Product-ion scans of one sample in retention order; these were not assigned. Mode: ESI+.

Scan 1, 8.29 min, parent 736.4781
117.091  2
133.084  1
139.112  1
309.229  1
463.254  2
579.329  1
707.468  3
707.978  3
708.460  2
736.477  100

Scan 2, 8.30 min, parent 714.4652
103.039  2
108.084  2
117.093  2
175.129  2
233.175  2
505.328  2
678.943  2
685.461  3
685.958  2
714.463  100

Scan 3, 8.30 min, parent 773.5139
117.092  3
157.103  4
175.135  3
226.950  3
313.199  4
736.977  3
743.491  3
769.478  4
770.984  4
773.513  100

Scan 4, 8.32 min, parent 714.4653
108.087  2
117.092  3
147.064  2
157.120  2
175.135  2
361.193  3
685.462  4
685.955  3
686.453  2
714.463  100

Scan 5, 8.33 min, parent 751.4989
97.066  2
117.092  4
137.103  3
175.133  3
389.238  2
449.233  3
714.957  4
738.566  2
749.485  3
751.497  100

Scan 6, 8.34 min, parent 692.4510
87.044  2
108.085  4
157.123  2
175.132  2
375.203  2
498.804  2
549.332  2
663.442  4
663.955  3
692.451  100

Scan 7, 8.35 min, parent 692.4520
87.044  2
108.085  2
151.081  2
175.134  2
317.152  3
632.916  2
663.445  2
663.946  3
690.894  2
692.451  100

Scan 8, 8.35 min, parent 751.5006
117.089  4
177.120  3
419.214  3
481.217  3
714.464  10
714.955  5
715.476  6
747.964  3
749.503  8
751.499  100

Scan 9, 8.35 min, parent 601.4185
117.092  58
157.121  42
255.157  39
313.197  56
389.253  100
429.288  42
447.296  61
505.335  67
563.379  70
599.694  83

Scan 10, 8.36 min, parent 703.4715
103.035  56
115.075  66
419.227  79
426.248  50
535.314  100
593.358  57
651.391  69
659.292  90
660.293  74
699.929  55

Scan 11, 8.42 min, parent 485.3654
116.071  8
203.074  9
284.276  6
302.290  6
391.268  7
465.242  6
482.355  7
483.315  17
483.371  14
485.363  100

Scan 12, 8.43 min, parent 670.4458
175.134  3
329.246  4
447.264  3
447.296  4
505.296  3
641.440  12
641.945  4
667.409  5
668.409  6
670.445  100

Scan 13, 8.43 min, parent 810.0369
117.094  7
133.088  4
175.139  3
215.147  4
233.179  4
341.184  3
493.260  5
773.009  3
781.031  4
810.034  100

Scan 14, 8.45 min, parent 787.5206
103.040  2
108.090  3
117.092  3
133.086  2
157.120  3
186.126  4
391.195  2
449.237  2
505.343  2
787.520  100

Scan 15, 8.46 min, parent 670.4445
389.222  5
610.406  4
610.431  4
641.443  7
641.941  4
667.738  5
668.065  4
668.412  5
668.735  3
670.444  100

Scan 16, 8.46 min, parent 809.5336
87.044  5
117.092  4
157.103  5
175.136  5
235.120  3
505.344  4
719.487  4
780.528  4
783.484  3
809.531  100

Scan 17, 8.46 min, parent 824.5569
108.085  4
115.077  3
157.126  3
177.116  4
186.128  3
349.187  5
821.020  4
822.003  6
822.510  4
824.556  100

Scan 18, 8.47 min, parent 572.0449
94.879  13
119.087  14
131.094  16
211.139  15
301.142  17
301.216  27
315.185  16
447.292  16
569.532  21
572.042  100

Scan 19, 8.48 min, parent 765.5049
108.087  2
117.091  4
233.176  2
347.173  2
389.263  2
447.295  2
448.301  2
737.025  2
737.500  2
765.505  100

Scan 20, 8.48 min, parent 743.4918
108.086  2
115.079  2
157.125  3
175.133  4
331.211  2
488.333  2
714.487  2
714.984  3
715.495  2
743.491  100

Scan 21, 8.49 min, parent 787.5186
103.038  4
117.092  5
131.070  3
186.122  6
233.176  4
301.220  3
360.324  3
389.251  4
758.510  3
787.518  100

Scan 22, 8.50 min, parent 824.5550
97.071  4
157.106  7
175.131  5
186.122  6
754.247  4
821.075  4
822.003  8
822.055  4
822.501  9
824.554  100

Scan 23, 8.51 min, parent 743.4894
87.043  2
115.072  3
117.090  3
233.182  2
389.249  3
419.224  2
683.437  2
714.484  3
714.995  2
743.487  100

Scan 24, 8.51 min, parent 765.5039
99.082  4
117.095  6
133.085  4
175.133  5
289.136  4
327.232  3
389.251  3
447.300  3
736.512  4
765.503  100

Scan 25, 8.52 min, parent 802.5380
131.069  4
151.094  4
389.255  4
489.307  4
505.341  4
732.500  4
765.503  4
765.995  5
799.506  4
802.536  100

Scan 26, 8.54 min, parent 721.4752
117.089  3
175.134  4
233.175  3
327.227  2
371.244  2
389.243  3
455.282  2
692.470  3
718.452  2
721.475  100

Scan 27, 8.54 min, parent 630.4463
117.092  45
175.135  44
233.176  25
255.159  31
371.242  34
389.252  100
447.295  63
505.336  48
563.380  32
621.423  60

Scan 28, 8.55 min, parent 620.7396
144.081  14
269.941  15
331.957  16
393.973  22
395.970  15
475.991  19
477.992  35
540.009  54
619.038  30
620.735  100

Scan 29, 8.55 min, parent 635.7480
117.091  33
133.097  15
331.211  25
388.241  16
389.249  19
563.385  15
564.375  15
633.715  33
634.048  15
635.751  100

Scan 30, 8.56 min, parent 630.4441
117.092  68
175.132  54
233.175  52
389.254  73
445.285  53
447.294  100
505.337  79
506.335  41
563.377  69
606.050  38

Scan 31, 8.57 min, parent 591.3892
313.204  14
389.255  17
407.194  18
418.233  11
447.294  12
465.273  14
523.302  13
589.450  12
589.681  29
591.385  100

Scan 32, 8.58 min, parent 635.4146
255.156  12
300.166  17
389.254  14
447.293  12
505.327  14
564.376  12
576.709  12
591.371  15
633.720  12
635.411  100

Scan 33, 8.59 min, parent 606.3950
117.092  8
175.131  8
177.109  8
389.249  9
447.299  19
505.332  9
578.368  8
604.356  11
604.690  12
606.393  100

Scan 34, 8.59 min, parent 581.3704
99.085  19
117.091  15
371.245  17
389.250  23
447.290  25
537.280  16
563.378  21
578.370  15
579.352  14
581.369  100

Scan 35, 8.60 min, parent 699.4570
419.261  3
447.258  3
639.761  6
644.085  3
670.452  6
670.958  5
696.421  3
697.105  3
697.430  3
699.457  100

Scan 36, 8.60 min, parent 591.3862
133.088  7
233.177  8
313.204  9
487.330  7
505.333  9
563.378  9
567.013  10
588.696  7
589.035  7
591.383  100

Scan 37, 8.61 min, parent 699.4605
115.077  3
311.296  3
389.221  2
505.322  3
639.767  3
640.082  3
670.459  8
670.956  4
697.734  3
699.458  100

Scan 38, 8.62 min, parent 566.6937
175.140  16
311.299  24
319.135  16
331.210  20
371.233  16
377.180  26
407.228  19
447.292  19
505.335  22
566.693  100

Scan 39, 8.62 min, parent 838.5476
117.091  4
175.132  5
215.143  2
380.302  2
389.247  4
447.302  7
505.336  3
563.375  3
583.882  2
838.545  100

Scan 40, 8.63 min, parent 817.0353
103.039  4
115.078  3
117.089  4
175.134  5
437.202  3
507.277  4
623.361  4
787.533  2
788.033  4
817.034  100

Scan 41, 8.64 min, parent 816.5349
115.078  2
159.137  2
186.124  2
215.147  2
233.172  2
333.153  3
447.297  2
787.537  2
791.846  2
816.534  100

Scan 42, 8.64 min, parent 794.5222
108.086  3
115.077  2
117.089  2
447.286  3
765.519  3
766.009  2
791.497  4
791.835  3
792.172  4
794.519  100

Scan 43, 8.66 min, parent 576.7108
89.060  15
380.240  8
389.251  21
393.206  14
447.294  10
534.338  8
567.335  8
574.396  9
574.697  11
576.711  100

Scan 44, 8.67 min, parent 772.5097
108.083  4
117.090  3
175.135  2
331.207  2
447.296  2
651.392  2
743.511  2
744.018  2
747.487  2
772.508  100

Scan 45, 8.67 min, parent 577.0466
99.080  9
115.074  12
177.114  7
301.211  7
331.202  13
389.248  8
393.212  9
476.324  9
505.337  8
577.045  100

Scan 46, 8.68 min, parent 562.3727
87.045  12
89.058  11
331.215  10
389.252  22
396.250  10
425.766  16
447.299  18
505.334  13
559.364  11
562.369  100

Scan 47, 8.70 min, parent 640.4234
117.091  7
144.085  8
233.176  7
389.256  7
393.212  7
505.330  12
637.735  9
638.404  7
638.725  10
640.421  100

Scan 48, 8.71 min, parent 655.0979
117.091  15
313.203  7
389.252  7
447.294  7
505.345  9
563.376  10
653.045  9
653.104  6
653.402  12
655.098  100

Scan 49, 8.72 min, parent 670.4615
117.091  1
331.209  2
389.257  1
610.078  1
614.737  1
621.427  2
625.406  1
667.414  1
667.727  2
670.463  100

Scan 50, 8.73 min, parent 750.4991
117.092  5
233.174  3
721.508  6
722.002  3
747.488  6
747.830  10
748.163  7
748.490  3
748.811  4
750.499  100

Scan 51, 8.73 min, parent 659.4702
117.092  48
175.136  50
313.201  40
331.211  61
389.252  72
447.297  100
505.341  70
563.386  59
621.425  51
657.727  37

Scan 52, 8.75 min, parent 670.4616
99.082  1
117.092  1
447.294  2
505.332  1
614.753  1
625.399  1
667.411  1
667.727  1
668.407  1
670.461  100

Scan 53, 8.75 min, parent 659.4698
117.091  48
331.214  65
389.256  98
445.278  54
447.299  100
505.340  90
506.340  50
563.380  76
564.385  46
621.418  45

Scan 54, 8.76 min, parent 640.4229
387.239  5
389.252  7
505.341  6
563.381  8
564.391  5
571.354  7
621.421  5
638.379  14
638.719  7
640.423  100

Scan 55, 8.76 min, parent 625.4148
117.091  10
133.088  6
389.252  6
540.009  12
558.029  7
622.036  69
623.043  23
623.379  9
623.711  15
625.411  100

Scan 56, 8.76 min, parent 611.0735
103.040  7
115.077  7
117.093  6
157.122  6
505.330  7
608.373  12
608.727  7
609.035  23
609.370  17
611.069  100

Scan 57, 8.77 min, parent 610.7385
89.061  6
117.092  6
133.085  6
389.254  10
407.189  9
437.241  8
608.049  8
608.387  7
609.034  11
610.736  100

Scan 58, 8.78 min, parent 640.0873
97.069  10
133.083  12
144.081  7
235.126  8
424.251  7
593.368  8
624.889  7
635.900  6
638.387  19
640.085  100

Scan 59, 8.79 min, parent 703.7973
89.057  5
175.131  4
188.105  5
644.426  5
644.469  5
670.450  6
686.763  5
701.752  8
702.091  7
703.795  100

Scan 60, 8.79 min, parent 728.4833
117.091  4
331.213  3
371.239  3
419.254  5
505.300  3
563.365  3
699.483  5
699.977  4
703.459  5
728.483  100

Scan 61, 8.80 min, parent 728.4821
117.090  3
157.124  3
175.135  2
389.210  4
477.305  3
673.788  2
680.437  2
699.473  6
704.117  3
728.484  100

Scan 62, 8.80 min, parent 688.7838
117.093  7
133.084  6
233.177  6
454.289  5
491.306  4
634.418  5
680.089  4
686.432  8
687.081  8
688.785  100

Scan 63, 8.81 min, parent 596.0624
99.079  7
103.042  9
157.124  7
389.252  15
429.282  8
447.298  9
479.238  6
523.312  8
593.373  7
596.060  100

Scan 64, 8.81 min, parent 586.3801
103.040  27
133.087  27
144.084  27
331.214  43
389.232  26
389.258  42
446.273  24
447.295  53
523.301  24
586.380  100

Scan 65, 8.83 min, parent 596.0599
87.045  6
117.090  5
331.209  5
389.255  6
407.228  7
447.292  6
567.344  5
581.346  5
593.363  5
596.059  100

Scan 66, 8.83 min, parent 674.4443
177.116  4
410.252  4
563.386  3
641.436  3
670.958  11
671.462  11
672.415  8
672.455  3
672.741  6
674.442  100

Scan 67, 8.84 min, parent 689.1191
177.115  5
410.263  6
563.381  6
629.428  7
629.753  6
668.751  6
686.433  5
687.081  10
687.416  10
689.116  100

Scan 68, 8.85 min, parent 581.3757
99.080  9
115.074  6
175.133  6
380.238  8
390.254  6
447.294  10
454.283  7
512.825  6
579.345  8
581.374  100

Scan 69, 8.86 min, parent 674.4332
99.080  4
133.085  6
361.202  4
389.248  5
505.328  4
670.948  11
671.449  6
672.414  7
672.735  6
674.431  100

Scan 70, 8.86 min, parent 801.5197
117.089  4
157.100  2
233.174  2
235.181  2
535.298  3
752.808  2
753.147  2
773.013  2
799.527  3
801.519  100

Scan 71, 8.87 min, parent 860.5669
175.131  3
186.120  3
233.172  4
479.261  3
505.324  4
653.403  2
827.526  2
856.561  2
857.019  4
860.570  100

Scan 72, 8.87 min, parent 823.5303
117.090  5
319.169  3
327.229  3
389.241  4
405.203  3
783.493  4
794.517  4
820.183  3
820.502  5
823.535  100

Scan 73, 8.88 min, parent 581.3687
89.056  7
161.080  5
233.169  6
301.136  8
364.191  6
425.265  6
482.787  5
563.363  7
579.349  7
581.370  100

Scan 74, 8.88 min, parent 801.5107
115.073  3
175.130  5
215.136  3
343.215  3
389.245  4
419.214  3
477.257  3
752.797  3
753.480  3
801.510  100

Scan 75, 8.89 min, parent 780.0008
103.035  3
115.076  2
447.288  3
505.327  2
722.141  2
738.467  2
750.488  4
750.979  2
753.482  2
780.000  100

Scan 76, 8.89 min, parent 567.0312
129.097  6
158.965  11
319.169  8
331.201  10
363.179  7
389.239  13
447.282  15
506.320  8
563.368  12
567.028  100

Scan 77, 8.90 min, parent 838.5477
117.088  3
151.083  2
175.130  3
177.110  2
186.119  2
233.170  3
389.243  3
447.287  2
725.470  2
838.546  100

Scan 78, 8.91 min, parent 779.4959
108.082  3
117.088  3
375.191  4
433.229  4
737.458  3
737.786  4
750.489  5
753.479  2
776.466  3
779.496  100

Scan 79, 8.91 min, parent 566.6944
87.043  21
117.087  17
175.127  16
226.947  15
284.284  15
300.878  16
389.243  13
403.238  18
447.282  19
566.691  100

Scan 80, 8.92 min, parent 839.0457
177.111  3
186.111  2
389.246  3
564.355  3
621.405  3
776.499  2
800.972  2
837.437  2
837.515  6
839.047  100

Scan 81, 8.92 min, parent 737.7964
569.301  5
699.462  7
699.961  9
700.971  5
713.403  4
734.750  4
735.474  19
735.759  7
735.969  20
737.796  100

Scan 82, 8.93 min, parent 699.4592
117.088  1
133.081  1
175.129  1
331.204  1
371.236  1
389.241  1
447.280  1
505.318  2
563.354  1
699.458  100

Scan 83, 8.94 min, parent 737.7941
117.087  7
144.072  7
678.420  9
699.453  11
699.953  7
700.477  8
735.466  21
735.740  6
736.095  19
737.791  100

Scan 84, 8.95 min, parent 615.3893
175.129  6
329.232  9
389.238  9
405.232  6
431.252  7
447.283  8
613.030  9
613.367  8
613.689  12
615.388  100

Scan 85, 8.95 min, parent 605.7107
87.040  9
133.083  9
157.115  9
255.159  9
319.162  9
331.208  13
374.224  8
433.263  9
491.302  13
605.709  100

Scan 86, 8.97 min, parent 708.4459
117.089  7
177.106  6
329.179  7
670.432  10
670.938  8
671.937  6
706.449  19
706.730  6
706.944  19
708.444  100

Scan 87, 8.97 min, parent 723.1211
133.082  10
144.072  11
188.100  6
462.260  7
664.420  6
668.097  7
720.968  13
721.087  9
721.469  32
723.118  100

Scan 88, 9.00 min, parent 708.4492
117.089  7
133.084  8
338.197  6
648.746  6
649.420  7
670.444  7
706.406  8
706.450  20
706.746  15
708.448  100

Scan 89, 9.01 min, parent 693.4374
115.073  5
117.089  3
133.085  5
157.116  3
175.127  4
349.176  3
505.329  4
691.445  4
691.731  4
693.436  100

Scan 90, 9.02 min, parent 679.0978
117.089  4
133.082  6
177.109  5
393.203  3
419.249  4
619.728  3
676.056  4
677.068  7
677.388  4
679.094  100

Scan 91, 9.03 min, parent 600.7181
108.082  6
115.070  7
117.088  11
133.083  7
331.200  9
349.174  9
389.239  9
421.239  7
483.297  7
600.713  100

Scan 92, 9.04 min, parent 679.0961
89.057  3
115.072  3
133.084  7
144.073  5
177.109  3
359.216  3
405.235  3
639.257  3
677.052  7
679.093  100

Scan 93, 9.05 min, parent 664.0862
117.087  8
133.083  7
166.123  4
177.109  5
405.230  6
449.264  4
527.305  5
639.380  4
662.392  4
664.084  100

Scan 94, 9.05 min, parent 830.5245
117.087  3
157.119  4
175.128  5
233.168  3
361.173  4
505.323  3
772.494  3
795.550  3
801.515  3
830.526  100

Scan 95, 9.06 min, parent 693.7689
144.074  6
175.126  7
233.168  5
389.239  6
497.803  5
563.359  5
649.398  6
691.731  13
692.061  6
693.768  100

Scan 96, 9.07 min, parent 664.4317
89.059  4
117.089  5
133.084  5
411.228  4
475.313  3
563.367  3
595.363  3
661.746  4
662.395  4
664.430  100

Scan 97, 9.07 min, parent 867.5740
103.073  2
117.088  2
133.085  2
151.081  2
215.143  2
389.248  2
447.291  2
563.373  2
864.542  3
867.576  100

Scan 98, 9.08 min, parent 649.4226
319.163  4
389.246  5
391.221  4
407.191  5
419.258  5
439.270  4
505.323  4
646.735  4
647.071  4
649.420  100

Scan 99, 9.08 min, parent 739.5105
117.089  100
133.085  51
389.248  69
447.290  55
491.316  39
607.397  49
693.779  51
736.487  54
736.985  41
737.486  66

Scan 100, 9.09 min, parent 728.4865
117.088  3
133.083  1
175.131  2
389.245  3
447.284  2
505.326  2
563.368  1
621.412  2
725.524  1
728.487  100

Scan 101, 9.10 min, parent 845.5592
99.079  2
133.085  3
175.129  3
244.165  2
389.244  2
505.330  3
563.363  3
841.571  2
842.907  2
845.560  100

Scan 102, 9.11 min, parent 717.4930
117.089  83
175.130  36
331.204  40
389.247  47
447.287  100
505.328  63
563.368  54
621.412  52
679.452  33
680.452  31

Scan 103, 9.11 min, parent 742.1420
115.074  4
117.088  6
133.085  3
375.231  3
393.205  3
549.340  3
621.401  3
683.104  4
739.783  4
742.139  100

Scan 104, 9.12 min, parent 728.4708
117.086  1
175.127  1
389.239  1
447.274  2
448.278  1
505.319  1
563.357  1
679.430  1
725.445  1
728.471  100

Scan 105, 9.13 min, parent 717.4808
115.071  36
117.086  96
175.127  41
331.199  38
389.236  65
447.278  100
505.316  89
563.357  51
621.397  37
679.438  39

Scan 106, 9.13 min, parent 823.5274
108.082  2
117.086  3
157.097  2
579.352  2
637.387  2
820.166  3
820.501  4
820.833  3
821.179  2
823.528  100

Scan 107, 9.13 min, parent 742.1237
99.075  6
117.086  6
133.081  5
144.070  6
157.116  6
447.276  5
683.106  5
697.409  5
740.428  5
742.122  100

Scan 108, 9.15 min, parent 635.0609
115.069  5
117.086  6
380.227  4
389.230  6
447.272  5
505.309  4
632.130  8
632.379  8
633.033  4
635.057  100

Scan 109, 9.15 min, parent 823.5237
186.117  3
447.277  2
563.353  2
820.171  5
820.499  5
820.833  8
821.172  3
821.514  2
821.865  2
823.523  100

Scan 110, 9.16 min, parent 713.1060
99.075  2
117.087  4
133.080  4
389.230  3
505.309  5
637.394  3
653.747  2
710.418  2
711.410  3
713.105  100

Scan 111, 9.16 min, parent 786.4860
157.115  4
313.183  5
447.268  5
505.312  4
593.361  4
742.459  7
742.784  5
758.494  4
784.432  4
786.486  100

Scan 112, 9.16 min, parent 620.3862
117.086  5
157.116  5
393.955  6
447.276  5
475.979  5
477.972  11
539.982  12
557.997  9
617.692  6
620.384  100

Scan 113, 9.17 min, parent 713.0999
115.072  2
117.085  2
133.078  3
175.128  3
177.104  2
439.255  3
505.311  3
653.395  3
711.402  3
713.099  100

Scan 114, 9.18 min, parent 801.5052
117.084  2
157.110  1
175.123  2
419.242  1
447.276  1
477.277  1
505.306  2
563.348  2
621.390  1
801.504  100

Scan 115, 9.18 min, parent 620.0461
117.086  7
133.080  5
389.234  6
395.946  5
455.966  6
475.971  7
477.964  7
539.980  16
563.349  5
620.044  100

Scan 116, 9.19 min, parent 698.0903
89.055  2
319.159  2
349.166  2
405.228  2
523.289  2
681.392  2
695.416  3
696.068  2
696.382  2
698.090  100

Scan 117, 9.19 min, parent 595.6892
117.084  18
133.080  21
177.106  16
316.171  15
389.239  16
417.240  20
446.259  16
447.271  25
510.309  17
595.689  100

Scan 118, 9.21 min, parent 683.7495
117.084  3
133.077  3
316.173  3
389.214  3
417.241  3
447.267  3
449.252  3
681.058  3
681.400  4
683.748  100

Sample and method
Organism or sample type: Mus musculus
MS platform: maXis
Study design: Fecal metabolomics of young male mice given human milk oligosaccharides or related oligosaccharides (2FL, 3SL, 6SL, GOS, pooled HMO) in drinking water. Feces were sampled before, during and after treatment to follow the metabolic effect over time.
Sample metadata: time: day after treatment: d16; method: C18 reverse phase, positive ESI LC-MS/MS; treatment stage: Post-treatment; treatment: drinking water only (control); material: feces
